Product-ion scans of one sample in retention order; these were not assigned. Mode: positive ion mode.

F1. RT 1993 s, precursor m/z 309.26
DOMINANT [>40%]: 167.07,232.07,290.07,291.19 | MINOR [<10%]: 167.54,290.56,291.66

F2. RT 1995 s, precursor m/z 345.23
DOMINANT [>40%]: 271.04,327.16,345.10 | INTERMEDIATE [10-40%]: 123.18,137.12,139.18,196.96,212.95,267.07,298.87,308.99,345.48 | MINOR [<10%]: 131.19,165.05,195.13,210.73,231.20,237.11,247.07,255.04,255.99,258.32,271.55,272.02,283.07,298.07,302.81,324.57

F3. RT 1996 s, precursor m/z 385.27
DOMINANT [>40%]: 181.08,183.06,197.03,211.06,225.01,237.00,255.19,311.10,367.10 | INTERMEDIATE [10-40%]: 123.07,125.22,137.31,139.07,208.92,233.94,260.95,266.96,269.25,287.06,288.20,297.09,299.07,311.44,313.39,324.14,326.05,329.96,366.22

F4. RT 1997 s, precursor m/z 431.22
DOMINANT [>40%]: 208.97,271.03,283.00,357.11 | INTERMEDIATE [10-40%]: 141.07,155.07,166.95,169.95,181.07,197.03,211.02,223.06,224.95,229.82,266.82,283.40,311.10,311.94,321.19,339.06,345.07,356.07,357.52,367.31,384.96,395.12,399.12,413.17

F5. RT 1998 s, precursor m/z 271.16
DOMINANT [>40%]: 179.20,196.98 | INTERMEDIATE [10-40%]: 139.70,197.40 | MINOR [<10%]: 137.07,179.65

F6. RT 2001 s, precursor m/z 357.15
DOMINANT [>40%]: 197.01,209.04,323.07 | INTERMEDIATE [10-40%]: 197.31,222.85,239.06,283.05,284.07,324.95 | MINOR [<10%]: 209.47,283.44,323.52

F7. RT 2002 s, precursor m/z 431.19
DOMINANT [>40%]: 196.99,209.06,223.05,271.09,283.05,311.27,343.04,357.10 | INTERMEDIATE [10-40%]: 137.07,178.99,181.14,206.95,211.03,249.07,251.06,267.02,289.94,296.94,298.98,328.07,333.20,357.46,362.93,372.13,395.16,397.17,412.15,413.11

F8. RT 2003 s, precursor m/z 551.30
DOMINANT [>40%]: 181.07,252.88,255.06,269.08,343.08,477.18 | INTERMEDIATE [10-40%]: 194.97,225.07,238.07,239.07,269.94,271.02,271.94,287.01,294.95,297.07,329.17,335.94,341.07,369.15,406.20,417.12,420.95,506.21,515.13,517.26,532.40,533.16

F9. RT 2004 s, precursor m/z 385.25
DOMINANT [>40%]: 123.12,183.05,195.05,196.96,224.88,237.02,311.09,367.06 | INTERMEDIATE [10-40%]: 176.94,181.21,194.07,199.07,210.91,227.94,254.09,266.07,271.07,285.19,295.16,297.07,315.20,325.22,331.27,338.16,340.07,353.32,365.93,367.37

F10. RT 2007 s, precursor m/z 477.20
DOMINANT [>40%]: 235.07,255.07,345.11,346.07,403.20 | INTERMEDIATE [10-40%]: 237.19,268.95,272.07,328.82,345.44,445.20,459.17 | MINOR [<10%]: 235.49,255.44,269.32,270.92,346.48,403.63

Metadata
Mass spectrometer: Amazon SL (Bruker Daltonics amaZon series)
Run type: standard
Dose: 20% of reference level
Method: LC-MS/MS MRM positive mode, ion trap
Title: Quantification and validation (MRM) of analysis - compounds isolated from Heteropterys umbellata (Malpighiaceae)
Keywords: Malpighiaceae, Plants, Heteropterys umbellata, Quantification, MRM
